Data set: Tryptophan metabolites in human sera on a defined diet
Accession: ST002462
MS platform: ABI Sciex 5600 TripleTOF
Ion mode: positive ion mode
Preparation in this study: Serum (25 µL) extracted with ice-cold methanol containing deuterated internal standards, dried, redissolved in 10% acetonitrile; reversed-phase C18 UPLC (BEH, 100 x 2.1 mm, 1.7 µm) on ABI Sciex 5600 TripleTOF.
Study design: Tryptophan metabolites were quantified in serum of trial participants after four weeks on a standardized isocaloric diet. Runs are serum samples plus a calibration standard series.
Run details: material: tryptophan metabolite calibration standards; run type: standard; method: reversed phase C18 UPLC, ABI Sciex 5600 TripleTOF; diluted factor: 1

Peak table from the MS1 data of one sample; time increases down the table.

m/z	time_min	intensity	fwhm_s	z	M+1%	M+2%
184.907	4.45	1.1e2	25	-	-	-
358.251	4.45	9.5e1	16	-	-	-
158.097	4.45	8.5e1	48	-	-	-
202.130	4.45	7.3e1	39	-	-	-
118.975	4.45	6.9e1	25	-	-	-
137.111	4.45	6.5e1	28	-	-	-
267.020	4.45	6.3e1	34	-	-	-
178.186	4.45	4.8e1	25	-	-	-
135.131	4.45	3.7e1	18	-	-	-
137.075	4.49	1.0e2	25	-	-	-
121.076	4.49	6.6e1	30	-	-	-
143.005	4.49	6.3e1	16	-	-	-
221.178	4.53	1.1e2	39	-	-	-
255.263	4.53	6.7e1	34	-	-	-
279.129	4.56	1.5e2	14	-	-	-
223.934	4.56	9.7e1	32	-	-	-
127.972	4.56	7.9e1	9	-	-	-
195.122	4.56	7.3e1	34	-	-	-
221.140	4.56	6.7e1	21	-	-	-
219.924	4.56	6.3e1	53	-	-	-
100.120	4.56	5.3e1	23	-	-	-
214.137	4.56	5.3e1	14	-	-	-
95.057	4.56	4.6e1	18	-	-	-
358.246	4.60	1.9e2	48	-	-	-
270.312	4.60	1.7e2	23	-	-	-
383.342	4.60	1.6e2	21	-	-	-
129.967	4.60	1.6e2	18	-	-	-
245.918	4.60	1.5e2	21	-	-	-
135.009	4.60	1.5e2	18	-	-	-
160.975	4.60	1.4e2	18	-	-	-
153.144	4.60	1.4e2	18	-	-	-
223.089	4.60	1.3e2	14	-	-	-
156.081	4.60	1.3e2	11	-	-	-
83.056	4.60	1.3e2	28	-	-	-
187.980	4.60	1.2e2	53	-	-	-
153.106	4.60	1.2e2	16	-	-	-
165.080	4.60	1.2e2	23	-	-	-
225.283	4.60	1.1e2	16	-	-	-
108.971	4.60	1.0e2	23	-	-	-
126.106	4.60	9.9e1	28	-	-	-
